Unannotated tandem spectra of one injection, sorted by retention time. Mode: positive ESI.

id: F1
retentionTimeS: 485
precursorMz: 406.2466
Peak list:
peak 91.051 / 218
peak 145.099 / 198
peak 163.109 / 112
peak 164.107 / 77
peak 173.097 / 81
peak 191.106 / 999
peak 192.110 / 182
peak 192.173 / 69
peak 198.148 / 80
peak 199.156 / 98

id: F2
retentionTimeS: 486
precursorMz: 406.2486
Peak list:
peak 91.053 / 176
peak 92.058 / 55
peak 109.102 / 87
peak 145.103 / 111
peak 163.107 / 72
peak 173.100 / 49
peak 191.107 / 999
peak 192.113 / 104
peak 198.153 / 109
peak 209.119 / 67

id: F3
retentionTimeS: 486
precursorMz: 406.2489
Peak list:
peak 91.055 / 133
peak 105.068 / 50
peak 109.106 / 58
peak 121.103 / 42
peak 145.098 / 145
peak 163.110 / 70
peak 173.097 / 127
peak 191.107 / 999
peak 192.116 / 94
peak 198.145 / 173

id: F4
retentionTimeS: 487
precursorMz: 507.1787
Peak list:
peak 131.048 / 999
peak 132.053 / 79
peak 149.058 / 206
peak 177.050 / 44
peak 179.074 / 69
peak 197.079 / 57
peak 275.089 / 147
peak 290.184 / 49
peak 291.217 / 43
peak 293.100 / 173

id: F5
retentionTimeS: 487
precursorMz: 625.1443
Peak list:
peak 103.054 / 32
peak 177.054 / 695
peak 178.056 / 125
peak 195.060 / 37
peak 287.055 / 999
peak 288.061 / 203
peak 321.101 / 45
peak 339.112 / 52
peak 340.151 / 37
peak 341.119 / 31

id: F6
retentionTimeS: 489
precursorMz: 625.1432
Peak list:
peak 177.055 / 455
peak 178.059 / 74
peak 287.055 / 999
peak 288.062 / 155
peak 289.059 / 31
peak 321.116 / 34
peak 339.106 / 49
peak 625.149 / 43

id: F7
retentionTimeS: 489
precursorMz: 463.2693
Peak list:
peak 91.053 / 82
peak 105.071 / 89
peak 109.101 / 133
peak 130.057 / 114
peak 135.045 / 113
peak 191.106 / 999
peak 192.109 / 105
peak 255.170 / 844
peak 256.169 / 262
peak 445.273 / 112

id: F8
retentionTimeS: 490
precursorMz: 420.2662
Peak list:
peak 91.054 / 127
peak 105.068 / 43
peak 145.100 / 76
peak 163.111 / 96
peak 173.096 / 59
peak 191.108 / 999
peak 192.111 / 219
peak 209.124 / 68
peak 212.165 / 324
peak 213.166 / 87

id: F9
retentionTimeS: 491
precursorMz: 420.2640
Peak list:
peak 91.054 / 107
peak 145.102 / 100
peak 163.112 / 102
peak 173.097 / 66
peak 191.107 / 999
peak 192.110 / 125
peak 209.113 / 66
peak 212.164 / 384
peak 213.172 / 50

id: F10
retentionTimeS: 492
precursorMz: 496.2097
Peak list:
peak 93.069 / 83
peak 103.054 / 125
peak 105.069 / 141
peak 121.067 / 177
peak 123.080 / 190
peak 131.048 / 190
peak 133.065 / 234
peak 149.059 / 409
peak 151.076 / 999
peak 152.078 / 79

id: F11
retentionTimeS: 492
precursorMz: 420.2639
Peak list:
peak 91.055 / 101
peak 105.069 / 36
peak 145.101 / 124
peak 163.113 / 73
peak 173.097 / 56
peak 191.107 / 999
peak 192.111 / 96
peak 209.116 / 48
peak 212.164 / 358
peak 213.168 / 51

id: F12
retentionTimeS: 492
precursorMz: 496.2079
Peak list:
peak 105.072 / 192
peak 121.065 / 158
peak 123.081 / 209
peak 131.048 / 249
peak 133.064 / 200
peak 149.060 / 289
peak 150.059 / 104
peak 151.075 / 999
peak 152.079 / 97
peak 279.112 / 116

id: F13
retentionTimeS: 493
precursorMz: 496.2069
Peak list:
peak 103.054 / 52
peak 105.070 / 131
peak 121.062 / 69
peak 123.080 / 202
peak 131.049 / 194
peak 133.063 / 373
peak 149.061 / 203
peak 151.076 / 999
peak 152.079 / 131
peak 169.090 / 59

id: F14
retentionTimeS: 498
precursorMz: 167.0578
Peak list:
peak 67.054 / 120
peak 77.038 / 883
peak 78.042 / 83
peak 79.054 / 139
peak 81.034 / 110
peak 91.055 / 999
peak 93.071 / 620
peak 95.048 / 138
peak 105.045 / 130
peak 121.064 / 188

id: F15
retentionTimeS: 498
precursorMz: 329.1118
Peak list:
peak 69.033 / 110
peak 77.039 / 62
peak 85.028 / 128
peak 91.054 / 66
peak 93.069 / 524
peak 121.065 / 999
peak 149.061 / 638
peak 150.061 / 87
peak 167.070 / 955
peak 168.073 / 122

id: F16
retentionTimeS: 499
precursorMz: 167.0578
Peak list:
peak 77.038 / 962
peak 78.044 / 92
peak 81.033 / 136
peak 91.054 / 999
peak 92.059 / 82
peak 93.069 / 675
peak 95.049 / 105
peak 103.053 / 79
peak 105.043 / 130
peak 121.065 / 119

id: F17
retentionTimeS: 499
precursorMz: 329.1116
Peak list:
peak 69.032 / 51
peak 85.028 / 124
peak 91.053 / 83
peak 93.070 / 419
peak 121.064 / 839
peak 122.070 / 61
peak 149.060 / 584
peak 150.062 / 58
peak 167.071 / 999
peak 168.073 / 101

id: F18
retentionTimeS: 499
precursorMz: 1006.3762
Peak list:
peak 149.059 / 47
peak 167.071 / 510
peak 168.073 / 49
peak 297.110 / 59
peak 329.123 / 999
peak 330.127 / 146
peak 495.183 / 47
peak 512.215 / 111

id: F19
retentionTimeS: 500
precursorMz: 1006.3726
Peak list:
peak 149.058 / 37
peak 167.070 / 539
peak 168.072 / 53
peak 297.112 / 60
peak 329.124 / 999
peak 330.124 / 170
peak 495.185 / 50
peak 512.212 / 95

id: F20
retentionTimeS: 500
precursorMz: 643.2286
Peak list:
peak 93.068 / 47
peak 121.063 / 77
peak 149.059 / 999
peak 150.063 / 109
peak 167.070 / 927
peak 168.074 / 73
peak 311.116 / 63
peak 329.119 / 38

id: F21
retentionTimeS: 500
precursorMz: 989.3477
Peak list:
peak 149.059 / 289
peak 167.071 / 999
peak 168.075 / 100
peak 297.113 / 138
peak 311.116 / 33
peak 329.122 / 896
peak 330.128 / 120
peak 331.131 / 43
peak 491.183 / 42

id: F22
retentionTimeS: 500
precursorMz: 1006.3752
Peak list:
peak 149.059 / 33
peak 167.070 / 514
peak 168.075 / 42
peak 297.113 / 46
peak 329.124 / 999
peak 330.127 / 156
peak 495.186 / 61
peak 512.212 / 92

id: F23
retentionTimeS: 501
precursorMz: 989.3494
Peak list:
peak 149.059 / 240
peak 167.071 / 999
peak 168.074 / 106
peak 297.111 / 99
peak 311.115 / 48
peak 329.122 / 844
peak 330.130 / 142
peak 491.173 / 51

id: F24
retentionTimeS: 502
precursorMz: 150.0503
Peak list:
peak 77.038 / 999
peak 78.044 / 134
peak 81.033 / 117
peak 91.055 / 758
peak 93.070 / 189
peak 95.049 / 96
peak 103.054 / 148
peak 121.066 / 160
peak 131.049 / 220
peak 134.036 / 130

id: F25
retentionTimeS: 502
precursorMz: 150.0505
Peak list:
peak 77.038 / 999
peak 78.044 / 160
peak 91.055 / 713
peak 93.071 / 132
peak 95.049 / 109
peak 103.053 / 106
peak 105.044 / 143
peak 121.064 / 194
peak 131.050 / 166
peak 134.037 / 115

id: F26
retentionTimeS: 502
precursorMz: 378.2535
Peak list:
peak 83.047 / 53
peak 91.054 / 59
peak 135.116 / 55
peak 145.100 / 185
peak 163.119 / 61
peak 165.050 / 51
peak 170.152 / 207
peak 173.092 / 93
peak 191.105 / 999
peak 192.106 / 175

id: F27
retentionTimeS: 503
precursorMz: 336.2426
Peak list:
peak 93.070 / 412
peak 107.085 / 294
peak 109.100 / 999
peak 111.120 / 226
peak 121.102 / 211
peak 133.102 / 343
peak 135.117 / 822
peak 145.099 / 243
peak 149.058 / 264
peak 301.216 / 290

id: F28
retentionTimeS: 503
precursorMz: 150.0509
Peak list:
peak 77.038 / 999
peak 78.043 / 166
peak 81.034 / 101
peak 91.054 / 854
peak 93.070 / 152
peak 103.055 / 139
peak 105.044 / 139
peak 121.065 / 174
peak 131.050 / 190
peak 134.038 / 107

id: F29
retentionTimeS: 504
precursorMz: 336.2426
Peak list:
peak 81.070 / 292
peak 93.069 / 307
peak 107.083 / 238
peak 109.102 / 999
peak 121.101 / 328
peak 133.103 / 439
peak 135.116 / 992
peak 149.060 / 236
peak 163.146 / 264
peak 301.216 / 227

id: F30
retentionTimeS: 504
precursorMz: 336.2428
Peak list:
peak 81.070 / 200
peak 93.070 / 240
peak 107.084 / 277
peak 109.102 / 959
peak 121.101 / 221
peak 133.105 / 256
peak 135.117 / 999
peak 163.147 / 391
peak 191.103 / 205
peak 301.223 / 248

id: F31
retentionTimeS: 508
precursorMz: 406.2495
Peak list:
peak 91.055 / 147
peak 105.068 / 42
peak 109.101 / 70
peak 145.100 / 153
peak 163.110 / 114
peak 173.093 / 131
peak 191.107 / 999
peak 192.110 / 136
peak 198.147 / 105
peak 209.117 / 68

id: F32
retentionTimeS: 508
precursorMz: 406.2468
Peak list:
peak 91.053 / 95
peak 105.070 / 43
peak 145.101 / 206
peak 147.115 / 56
peak 163.110 / 118
peak 173.096 / 76
peak 191.107 / 999
peak 192.109 / 190
peak 198.148 / 143
peak 209.114 / 59

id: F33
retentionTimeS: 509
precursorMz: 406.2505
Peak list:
peak 91.054 / 116
peak 105.072 / 47
peak 109.100 / 75
peak 145.101 / 122
peak 147.110 / 42
peak 163.112 / 68
peak 173.096 / 157
peak 191.108 / 999
peak 192.111 / 103
peak 198.144 / 105

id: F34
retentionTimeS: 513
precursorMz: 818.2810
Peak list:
peak 177.053 / 89
peak 305.105 / 302
peak 306.107 / 63
peak 323.112 / 999
peak 324.116 / 206

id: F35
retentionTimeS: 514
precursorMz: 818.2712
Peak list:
peak 177.052 / 95
peak 305.102 / 484
peak 305.199 / 32
peak 306.107 / 97
peak 323.112 / 999
peak 324.115 / 227
peak 325.116 / 44

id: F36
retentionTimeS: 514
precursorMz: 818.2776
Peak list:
peak 305.102 / 270
peak 306.107 / 71
peak 323.111 / 999
peak 324.115 / 156

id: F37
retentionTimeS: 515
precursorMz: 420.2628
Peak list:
peak 84.047 / 51
peak 91.055 / 122
peak 105.068 / 64
peak 145.103 / 89
peak 163.112 / 86
peak 191.106 / 999
peak 192.110 / 131
peak 209.122 / 53
peak 212.165 / 343
peak 402.260 / 55

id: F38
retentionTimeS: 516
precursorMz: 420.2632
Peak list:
peak 91.054 / 113
peak 145.100 / 141
peak 149.058 / 43
peak 163.112 / 99
peak 173.100 / 60
peak 191.106 / 999
peak 192.111 / 125
peak 209.113 / 67
peak 212.164 / 460
peak 213.169 / 73

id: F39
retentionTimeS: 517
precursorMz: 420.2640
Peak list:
peak 91.055 / 162
peak 145.100 / 220
peak 147.118 / 39
peak 163.113 / 79
peak 173.099 / 50
peak 191.108 / 999
peak 192.109 / 150
peak 209.119 / 85
peak 212.164 / 480
peak 213.169 / 85

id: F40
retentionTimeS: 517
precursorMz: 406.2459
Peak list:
peak 91.054 / 156
peak 105.075 / 67
peak 109.105 / 72
peak 145.101 / 117
peak 163.110 / 109
peak 175.112 / 105
peak 191.107 / 999
peak 192.108 / 150
peak 198.150 / 232
peak 209.120 / 64

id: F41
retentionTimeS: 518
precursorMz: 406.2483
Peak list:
peak 91.053 / 166
peak 102.056 / 59
peak 105.067 / 73
peak 145.100 / 135
peak 163.112 / 54
peak 173.094 / 57
peak 191.107 / 999
peak 192.109 / 182
peak 198.150 / 224
peak 209.118 / 61

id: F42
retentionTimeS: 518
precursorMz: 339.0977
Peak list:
peak 81.036 / 122
peak 85.029 / 116
peak 107.046 / 107
peak 113.095 / 116
peak 127.073 / 146
peak 145.027 / 322
peak 145.062 / 160
peak 169.098 / 118
peak 177.054 / 999
peak 191.108 / 122

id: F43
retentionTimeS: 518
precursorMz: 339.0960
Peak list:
peak 81.033 / 232
peak 85.027 / 103
peak 93.070 / 148
peak 119.085 / 96
peak 145.029 / 420
peak 147.075 / 94
peak 177.055 / 999
peak 178.057 / 142
peak 191.110 / 143
peak 283.165 / 86

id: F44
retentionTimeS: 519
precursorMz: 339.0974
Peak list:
peak 81.033 / 203
peak 85.029 / 91
peak 109.026 / 127
peak 111.079 / 92
peak 145.027 / 446
peak 145.063 / 108
peak 149.065 / 104
peak 177.056 / 999
peak 178.056 / 97
peak 322.094 / 99

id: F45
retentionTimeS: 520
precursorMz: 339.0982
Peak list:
peak 81.035 / 153
peak 85.030 / 58
peak 93.069 / 75
peak 119.086 / 49
peak 145.029 / 354
peak 147.081 / 69
peak 169.099 / 61
peak 177.055 / 999
peak 178.057 / 68
peak 273.184 / 54

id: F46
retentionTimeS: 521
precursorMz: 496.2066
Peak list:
peak 105.071 / 134
peak 123.081 / 178
peak 131.049 / 32
peak 133.065 / 471
peak 134.068 / 65
peak 149.059 / 98
peak 151.075 / 999
peak 152.079 / 104
peak 169.087 / 35
peak 191.102 / 33

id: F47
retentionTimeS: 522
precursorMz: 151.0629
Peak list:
peak 67.055 / 206
peak 77.038 / 294
peak 79.053 / 170
peak 91.054 / 92
peak 105.069 / 89
peak 107.050 / 779
peak 108.056 / 771
peak 121.066 / 162
peak 122.071 / 160
peak 123.080 / 999

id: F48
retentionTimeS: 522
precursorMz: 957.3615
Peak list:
peak 133.064 / 862
peak 134.068 / 90
peak 151.075 / 999
peak 152.079 / 145
peak 169.085 / 115
peak 311.108 / 61
peak 313.127 / 221
peak 317.139 / 77
peak 331.138 / 114
peak 479.189 / 88

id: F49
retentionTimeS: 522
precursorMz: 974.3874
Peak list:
peak 133.065 / 842
peak 151.075 / 999
peak 152.080 / 92
peak 169.086 / 92
peak 313.129 / 257
peak 317.136 / 208
peak 331.139 / 244
peak 479.192 / 550
peak 480.192 / 195
peak 496.218 / 332

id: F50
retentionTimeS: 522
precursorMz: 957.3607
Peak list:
peak 133.064 / 834
peak 134.068 / 61
peak 151.075 / 999
peak 152.078 / 76
peak 169.086 / 111
peak 313.128 / 208
peak 314.128 / 44
peak 317.139 / 62
peak 331.139 / 103
peak 479.192 / 58

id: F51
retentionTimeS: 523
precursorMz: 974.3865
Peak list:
peak 133.065 / 804
peak 151.075 / 999
peak 169.085 / 114
peak 313.128 / 290
peak 317.139 / 199
peak 331.138 / 242
peak 479.191 / 586
peak 480.190 / 143
peak 496.221 / 324
peak 497.217 / 86

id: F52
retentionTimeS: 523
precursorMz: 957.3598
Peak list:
peak 133.065 / 925
peak 134.068 / 66
peak 151.075 / 999
peak 152.079 / 85
peak 169.086 / 110
peak 311.112 / 44
peak 313.128 / 233
peak 317.138 / 69
peak 331.137 / 113
peak 479.189 / 70

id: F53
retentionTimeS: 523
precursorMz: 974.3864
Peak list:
peak 133.065 / 851
peak 151.076 / 999
peak 152.079 / 94
peak 169.087 / 119
peak 313.127 / 264
peak 317.137 / 217
peak 331.138 / 285
peak 479.190 / 598
peak 480.195 / 135
peak 496.216 / 272

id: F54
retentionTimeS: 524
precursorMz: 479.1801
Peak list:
peak 95.085 / 89
peak 105.072 / 225
peak 123.080 / 248
peak 133.066 / 477
peak 134.068 / 67
peak 149.059 / 90
peak 151.074 / 999
peak 151.133 / 60
peak 152.075 / 170
peak 169.112 / 65

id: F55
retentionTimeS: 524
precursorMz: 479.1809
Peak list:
peak 94.065 / 59
peak 105.069 / 179
peak 107.047 / 94
peak 123.082 / 191
peak 131.050 / 97
peak 133.064 / 340
peak 149.057 / 128
peak 151.075 / 999
peak 152.080 / 102
peak 169.085 / 110

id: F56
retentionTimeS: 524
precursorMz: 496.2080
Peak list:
peak 105.070 / 188
peak 123.081 / 174
peak 133.065 / 398
peak 134.069 / 35
peak 149.060 / 47
peak 151.075 / 999
peak 152.079 / 106
peak 169.087 / 44

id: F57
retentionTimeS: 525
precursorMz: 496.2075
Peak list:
peak 105.070 / 134
peak 123.080 / 222
peak 133.065 / 422
peak 134.066 / 65
peak 149.060 / 33
peak 151.075 / 999
peak 152.079 / 100
peak 169.091 / 30

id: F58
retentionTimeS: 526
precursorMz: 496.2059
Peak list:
peak 105.070 / 139
peak 123.079 / 199
peak 133.065 / 333
peak 134.069 / 32
peak 149.060 / 45
peak 151.074 / 999
peak 152.080 / 114
peak 169.089 / 51

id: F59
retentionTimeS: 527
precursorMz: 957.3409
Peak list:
peak 123.081 / 37
peak 133.065 / 851
peak 134.069 / 54
peak 151.075 / 999
peak 152.078 / 107
peak 169.084 / 147
peak 313.129 / 235
peak 317.142 / 69
peak 331.138 / 129
peak 479.189 / 60

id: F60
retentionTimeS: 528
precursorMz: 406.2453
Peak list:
peak 91.055 / 133
peak 105.068 / 52
peak 145.100 / 162
peak 163.112 / 66
peak 173.094 / 90
peak 175.107 / 35
peak 191.107 / 999
peak 192.110 / 109
peak 198.146 / 147
peak 212.167 / 50

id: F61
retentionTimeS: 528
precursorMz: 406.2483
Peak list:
peak 91.054 / 90
peak 105.070 / 39
peak 109.101 / 36
peak 145.103 / 85
peak 163.111 / 76
peak 173.096 / 95
peak 191.107 / 999
peak 192.109 / 121
peak 198.152 / 150
peak 209.115 / 77

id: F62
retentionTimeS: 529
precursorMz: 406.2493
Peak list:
peak 91.052 / 117
peak 109.100 / 61
peak 145.099 / 196
peak 149.058 / 61
peak 163.110 / 85
peak 173.095 / 69
peak 191.106 / 999
peak 192.110 / 128
peak 198.147 / 208
peak 209.114 / 70

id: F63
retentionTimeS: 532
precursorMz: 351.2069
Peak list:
peak 91.053 / 98
peak 95.084 / 86
peak 119.085 / 73
peak 133.100 / 82
peak 135.046 / 118
peak 145.102 / 188
peak 147.115 / 98
peak 163.111 / 113
peak 191.107 / 999
peak 192.109 / 143

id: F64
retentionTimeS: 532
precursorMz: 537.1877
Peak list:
peak 131.048 / 31
peak 177.055 / 999
peak 178.059 / 115
peak 181.089 / 44
peak 321.097 / 71
peak 339.106 / 151

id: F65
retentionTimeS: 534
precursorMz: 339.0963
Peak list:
peak 81.036 / 87
peak 85.030 / 119
peak 109.023 / 157
peak 121.100 / 75
peak 127.036 / 77
peak 133.102 / 77
peak 145.027 / 279
peak 147.078 / 69
peak 177.055 / 999
peak 178.056 / 122

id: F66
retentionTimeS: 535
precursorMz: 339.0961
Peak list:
peak 81.032 / 162
peak 85.028 / 81
peak 105.072 / 60
peak 109.029 / 102
peak 133.109 / 67
peak 145.027 / 366
peak 149.062 / 65
peak 149.093 / 84
peak 177.054 / 999
peak 178.057 / 193

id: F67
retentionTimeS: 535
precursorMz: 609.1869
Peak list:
peak 131.049 / 121
peak 177.055 / 999
peak 178.057 / 117
peak 253.084 / 43
peak 321.099 / 52
peak 339.108 / 126

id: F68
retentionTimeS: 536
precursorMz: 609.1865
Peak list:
peak 131.049 / 118
peak 177.055 / 999
peak 178.059 / 103
peak 253.086 / 47
peak 321.094 / 47
peak 339.107 / 151

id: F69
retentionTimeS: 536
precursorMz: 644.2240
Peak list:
peak 131.050 / 55
peak 177.055 / 999
peak 178.059 / 129
peak 253.085 / 66
peak 321.099 / 39
peak 339.110 / 308
peak 340.106 / 55

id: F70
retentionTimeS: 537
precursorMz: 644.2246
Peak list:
peak 131.050 / 69
peak 177.055 / 999
peak 178.058 / 112
peak 253.084 / 58
peak 321.109 / 30
peak 339.107 / 161
peak 340.120 / 43

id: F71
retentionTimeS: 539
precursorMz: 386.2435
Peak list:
peak 91.055 / 86
peak 123.082 / 84
peak 133.106 / 59
peak 135.043 / 52
peak 145.103 / 95
peak 147.118 / 59
peak 191.105 / 999
peak 192.109 / 114
peak 209.118 / 140
peak 333.203 / 94

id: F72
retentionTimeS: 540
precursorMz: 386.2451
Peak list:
peak 91.056 / 118
peak 145.102 / 81
peak 161.092 / 95
peak 173.093 / 72
peak 191.107 / 999
peak 192.113 / 98
peak 209.122 / 172
peak 313.252 / 59
peak 315.197 / 60
peak 333.203 / 147

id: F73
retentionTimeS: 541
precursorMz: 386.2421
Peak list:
peak 91.054 / 86
peak 105.069 / 95
peak 145.101 / 103
peak 147.115 / 104
peak 173.096 / 99
peak 191.106 / 999
peak 192.110 / 207
peak 209.115 / 232
peak 315.197 / 64
peak 333.208 / 77

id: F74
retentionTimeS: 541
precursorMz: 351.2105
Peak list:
peak 81.070 / 207
peak 91.055 / 273
peak 105.068 / 243
peak 107.049 / 264
peak 135.116 / 183
peak 145.100 / 470
peak 173.092 / 205
peak 191.106 / 999
peak 192.107 / 226
peak 209.120 / 186

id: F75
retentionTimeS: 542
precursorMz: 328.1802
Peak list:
peak 121.102 / 157
peak 132.081 / 158
peak 146.055 / 172
peak 158.094 / 583
peak 202.122 / 999
peak 203.124 / 159
peak 264.172 / 169
peak 282.188 / 281
peak 292.171 / 220
peak 310.185 / 386

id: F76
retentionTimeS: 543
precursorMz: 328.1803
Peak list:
peak 121.099 / 169
peak 132.084 / 191
peak 146.060 / 181
peak 147.079 / 167
peak 158.097 / 384
peak 202.123 / 999
peak 203.123 / 223
peak 282.181 / 325
peak 310.178 / 581
peak 311.191 / 160

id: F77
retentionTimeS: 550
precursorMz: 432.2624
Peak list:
peak 91.053 / 132
peak 114.053 / 212
peak 121.062 / 80
peak 145.105 / 130
peak 149.060 / 85
peak 173.095 / 94
peak 191.109 / 999
peak 192.112 / 148
peak 224.164 / 687
peak 225.170 / 87

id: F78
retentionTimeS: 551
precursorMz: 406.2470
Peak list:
peak 91.055 / 82
peak 109.098 / 74
peak 135.045 / 104
peak 145.101 / 275
peak 173.103 / 96
peak 191.105 / 999
peak 192.113 / 72
peak 198.148 / 102
peak 209.121 / 64
peak 406.253 / 89

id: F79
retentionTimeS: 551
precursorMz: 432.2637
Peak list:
peak 91.055 / 131
peak 114.056 / 129
peak 145.102 / 131
peak 163.113 / 69
peak 173.098 / 59
peak 191.106 / 999
peak 192.110 / 153
peak 209.115 / 62
peak 224.164 / 674
peak 225.170 / 82

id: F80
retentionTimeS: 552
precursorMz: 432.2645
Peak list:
peak 91.054 / 101
peak 114.056 / 118
peak 145.101 / 95
peak 163.112 / 68
peak 173.096 / 57
peak 191.107 / 999
peak 192.108 / 143
peak 224.165 / 604
peak 225.166 / 106
peak 432.271 / 187

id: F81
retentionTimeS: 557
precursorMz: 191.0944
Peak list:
peak 77.039 / 212
peak 79.052 / 411
peak 91.055 / 999
peak 93.070 / 379
peak 105.071 / 664
peak 117.071 / 398
peak 119.085 / 284
peak 130.080 / 232
peak 135.046 / 403
peak 145.102 / 623

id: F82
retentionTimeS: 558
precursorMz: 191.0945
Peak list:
peak 79.056 / 354
peak 81.069 / 232
peak 91.054 / 999
peak 93.071 / 225
peak 105.071 / 671
peak 117.068 / 418
peak 119.086 / 273
peak 130.077 / 255
peak 135.044 / 680
peak 145.102 / 525

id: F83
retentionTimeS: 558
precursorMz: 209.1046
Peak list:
peak 79.052 / 319
peak 81.069 / 173
peak 91.055 / 559
peak 93.068 / 253
peak 105.070 / 526
peak 117.072 / 390
peak 119.083 / 239
peak 135.043 / 647
peak 145.101 / 999
peak 146.106 / 244

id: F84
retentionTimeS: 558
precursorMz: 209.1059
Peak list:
peak 79.054 / 324
peak 91.056 / 586
peak 93.070 / 234
peak 105.072 / 410
peak 117.069 / 193
peak 119.086 / 178
peak 135.044 / 505
peak 145.101 / 999
peak 147.079 / 184
peak 191.108 / 171

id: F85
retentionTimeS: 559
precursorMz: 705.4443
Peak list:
peak 191.107 / 123
peak 209.117 / 999
peak 210.120 / 109
peak 317.211 / 227
peak 318.216 / 49
peak 335.225 / 170
peak 336.220 / 46
peak 353.230 / 50

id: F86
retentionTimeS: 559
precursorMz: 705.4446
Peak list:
peak 191.108 / 144
peak 209.116 / 999
peak 210.121 / 113
peak 317.209 / 253
peak 318.213 / 63
peak 335.220 / 189
peak 336.228 / 46
peak 353.235 / 36

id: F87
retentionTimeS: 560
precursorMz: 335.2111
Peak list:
peak 81.070 / 264
peak 91.053 / 324
peak 93.068 / 208
peak 105.069 / 251
peak 119.085 / 191
peak 135.114 / 232
peak 145.101 / 999
peak 163.111 / 230
peak 173.096 / 302
peak 191.109 / 891

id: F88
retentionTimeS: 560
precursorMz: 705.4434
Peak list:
peak 191.107 / 134
peak 209.117 / 999
peak 210.121 / 87
peak 317.211 / 274
peak 318.212 / 58
peak 335.222 / 167
peak 336.225 / 42
peak 353.236 / 41

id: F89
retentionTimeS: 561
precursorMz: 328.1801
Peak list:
peak 132.080 / 368
peak 143.084 / 224
peak 146.098 / 409
peak 147.099 / 295
peak 158.097 / 999
peak 159.114 / 289
peak 292.171 / 276
peak 293.172 / 235
peak 310.177 / 524
peak 311.175 / 218

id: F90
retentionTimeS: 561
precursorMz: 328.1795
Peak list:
peak 91.053 / 188
peak 132.079 / 425
peak 146.095 / 615
peak 148.075 / 324
peak 158.097 / 999
peak 186.127 / 315
peak 230.159 / 370
peak 264.180 / 230
peak 292.177 / 438
peak 310.180 / 431

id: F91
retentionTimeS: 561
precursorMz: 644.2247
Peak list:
peak 131.052 / 57
peak 149.059 / 53
peak 173.043 / 37
peak 177.055 / 999
peak 178.056 / 127
peak 192.112 / 42
peak 253.087 / 141
peak 271.104 / 44
peak 339.110 / 84
peak 637.916 / 36

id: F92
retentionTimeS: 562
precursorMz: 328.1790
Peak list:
peak 93.070 / 222
peak 132.080 / 517
peak 146.096 / 597
peak 147.081 / 426
peak 158.095 / 999
peak 186.128 / 373
peak 202.130 / 357
peak 230.154 / 407
peak 292.174 / 276
peak 310.177 / 669

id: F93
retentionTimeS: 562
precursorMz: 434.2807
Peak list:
peak 91.054 / 112
peak 105.070 / 68
peak 145.100 / 138
peak 163.111 / 98
peak 191.106 / 999
peak 192.115 / 182
peak 209.119 / 127
peak 224.161 / 67
peak 226.182 / 129
peak 434.281 / 102

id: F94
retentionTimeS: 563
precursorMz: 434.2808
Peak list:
peak 91.054 / 93
peak 105.069 / 60
peak 118.081 / 59
peak 173.098 / 94
peak 191.105 / 999
peak 192.109 / 158
peak 209.117 / 91
peak 226.178 / 149
peak 227.177 / 66
peak 434.287 / 127

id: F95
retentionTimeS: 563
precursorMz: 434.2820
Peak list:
peak 91.052 / 101
peak 145.099 / 147
peak 149.065 / 72
peak 163.111 / 62
peak 173.102 / 85
peak 191.107 / 999
peak 192.110 / 143
peak 209.121 / 100
peak 226.175 / 144
peak 434.286 / 57

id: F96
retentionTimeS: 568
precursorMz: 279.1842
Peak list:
peak 93.069 / 103
peak 105.069 / 188
peak 107.088 / 104
peak 117.069 / 248
peak 131.085 / 257
peak 133.101 / 122
peak 145.102 / 549
peak 159.115 / 560
peak 201.164 / 999
peak 202.172 / 114

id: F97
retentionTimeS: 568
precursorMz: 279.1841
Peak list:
peak 105.069 / 162
peak 107.085 / 113
peak 117.070 / 257
peak 119.084 / 115
peak 131.086 / 262
peak 145.101 / 584
peak 159.116 / 581
peak 173.131 / 146
peak 201.164 / 999
peak 202.167 / 199

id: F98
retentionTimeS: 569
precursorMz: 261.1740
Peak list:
peak 81.071 / 195
peak 105.067 / 327
peak 107.086 / 208
peak 117.069 / 273
peak 131.085 / 398
peak 133.099 / 217
peak 145.101 / 999
peak 159.117 / 599
peak 173.132 / 169
peak 201.163 / 934

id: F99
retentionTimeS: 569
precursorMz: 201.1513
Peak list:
peak 91.054 / 549
peak 105.070 / 679
peak 117.070 / 999
peak 130.077 / 259
peak 131.085 / 901
peak 143.085 / 381
peak 144.093 / 345
peak 145.101 / 740
peak 157.099 / 292
peak 159.117 / 555

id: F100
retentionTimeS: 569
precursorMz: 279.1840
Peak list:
peak 93.069 / 94
peak 95.086 / 98
peak 105.069 / 147
peak 117.071 / 211
peak 131.085 / 209
peak 145.101 / 492
peak 159.117 / 515
peak 173.132 / 126
peak 201.163 / 999
peak 202.168 / 156

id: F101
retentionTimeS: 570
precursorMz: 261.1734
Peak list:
peak 91.054 / 239
peak 105.071 / 274
peak 117.070 / 522
peak 119.086 / 187
peak 131.083 / 535
peak 145.101 / 999
peak 159.117 / 692
peak 173.130 / 187
peak 201.163 / 912
peak 202.166 / 198

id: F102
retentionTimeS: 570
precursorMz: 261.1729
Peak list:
peak 81.069 / 194
peak 93.071 / 196
peak 105.069 / 270
peak 117.070 / 402
peak 119.087 / 173
peak 131.085 / 509
peak 145.100 / 999
peak 159.117 / 624
peak 201.165 / 781
peak 202.166 / 208

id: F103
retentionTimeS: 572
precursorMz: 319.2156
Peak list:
peak 91.055 / 296
peak 93.070 / 345
peak 105.071 / 648
peak 107.084 / 393
peak 109.100 / 429
peak 111.116 / 274
peak 133.101 / 999
peak 147.078 / 331
peak 159.117 / 272
peak 187.152 / 482

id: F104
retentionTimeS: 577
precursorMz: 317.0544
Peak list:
peak 93.070 / 259
peak 105.070 / 368
peak 107.087 / 260
peak 109.101 / 300
peak 133.102 / 801
peak 161.097 / 262
peak 187.149 / 250
peak 274.045 / 286
peak 285.038 / 358
peak 302.043 / 999

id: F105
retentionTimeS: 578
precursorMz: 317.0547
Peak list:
peak 93.069 / 186
peak 105.072 / 265
peak 109.101 / 176
peak 133.101 / 367
peak 153.016 / 183
peak 187.145 / 230
peak 274.047 / 225
peak 285.039 / 344
peak 302.043 / 999
peak 303.045 / 266

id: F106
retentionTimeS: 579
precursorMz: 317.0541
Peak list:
peak 81.070 / 123
peak 91.054 / 144
peak 105.069 / 242
peak 133.102 / 247
peak 153.018 / 233
peak 257.042 / 191
peak 274.048 / 235
peak 285.042 / 317
peak 302.042 / 999
peak 303.045 / 214

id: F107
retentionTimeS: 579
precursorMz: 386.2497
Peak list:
peak 91.054 / 138
peak 105.071 / 110
peak 145.104 / 145
peak 163.108 / 101
peak 191.107 / 999
peak 192.113 / 187
peak 209.113 / 223
peak 223.138 / 104
peak 285.188 / 110
peak 333.214 / 129

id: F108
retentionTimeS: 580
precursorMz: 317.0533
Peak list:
peak 95.086 / 101
peak 105.069 / 166
peak 107.084 / 99
peak 133.102 / 249
peak 161.095 / 108
peak 257.047 / 104
peak 274.051 / 109
peak 285.035 / 300
peak 302.043 / 999
peak 303.042 / 160

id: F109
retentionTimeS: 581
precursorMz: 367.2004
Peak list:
peak 95.085 / 351
peak 105.069 / 367
peak 107.086 / 306
peak 135.116 / 306
peak 145.100 / 383
peak 177.125 / 317
peak 191.108 / 999
peak 223.131 / 696
peak 241.144 / 328
peak 285.186 / 383

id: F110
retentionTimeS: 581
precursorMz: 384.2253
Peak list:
peak 105.072 / 143
peak 135.112 / 129
peak 145.102 / 138
peak 191.106 / 999
peak 195.139 / 115
peak 209.119 / 259
peak 223.133 / 281
peak 241.143 / 304
peak 285.180 / 186
peak 303.196 / 138

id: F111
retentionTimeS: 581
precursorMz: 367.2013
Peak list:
peak 95.084 / 234
peak 105.069 / 547
peak 107.085 / 237
peak 135.116 / 261
peak 145.100 / 366
peak 151.073 / 239
peak 177.126 / 340
peak 191.106 / 999
peak 195.136 / 244
peak 223.132 / 403

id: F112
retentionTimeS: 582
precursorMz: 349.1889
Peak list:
peak 91.053 / 294
peak 95.086 / 276
peak 105.069 / 333
peak 107.085 / 311
peak 123.079 / 206
peak 135.117 / 350
peak 145.101 / 362
peak 147.079 / 391
peak 163.111 / 182
peak 191.107 / 999

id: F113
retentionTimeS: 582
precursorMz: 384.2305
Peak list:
peak 145.099 / 135
peak 163.109 / 156
peak 191.106 / 999
peak 192.111 / 126
peak 209.115 / 235
peak 223.131 / 363
peak 241.144 / 366
peak 285.184 / 307
peak 303.196 / 189
peak 313.178 / 217

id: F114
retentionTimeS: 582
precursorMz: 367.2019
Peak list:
peak 95.085 / 308
peak 105.069 / 404
peak 107.084 / 219
peak 135.118 / 301
peak 145.101 / 395
peak 163.111 / 246
peak 177.129 / 360
peak 191.107 / 999
peak 223.132 / 456
peak 303.197 / 193

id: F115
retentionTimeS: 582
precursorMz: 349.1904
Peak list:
peak 91.053 / 268
peak 93.071 / 242
peak 95.086 / 303
peak 105.071 / 317
peak 107.083 / 391
peak 135.120 / 292
peak 145.099 / 453
peak 147.078 / 339
peak 177.127 / 327
peak 191.107 / 999

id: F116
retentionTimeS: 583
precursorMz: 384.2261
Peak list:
peak 105.068 / 121
peak 145.101 / 181
peak 177.128 / 197
peak 191.107 / 999
peak 209.117 / 232
peak 223.133 / 313
peak 241.144 / 339
peak 285.186 / 234
peak 303.191 / 242
peak 331.189 / 192

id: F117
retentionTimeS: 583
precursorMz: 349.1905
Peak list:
peak 95.085 / 303
peak 105.070 / 459
peak 107.085 / 323
peak 123.078 / 300
peak 135.118 / 346
peak 145.100 / 573
peak 161.095 / 308
peak 173.094 / 337
peak 177.128 / 262
peak 191.107 / 999

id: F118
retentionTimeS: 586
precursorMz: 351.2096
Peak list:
peak 81.071 / 113
peak 91.054 / 204
peak 95.090 / 133
peak 105.071 / 137
peak 107.084 / 126
peak 135.044 / 144
peak 145.101 / 238
peak 147.081 / 135
peak 163.117 / 130
peak 191.106 / 999

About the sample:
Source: Eremophila aureivisca
Mass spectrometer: micrOTOF-Q II
Material: leaf extract
Phylogenetic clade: h
Setting: eremean
Data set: Plant tribe Myoporeae: 291 species and subspecies
Keywords: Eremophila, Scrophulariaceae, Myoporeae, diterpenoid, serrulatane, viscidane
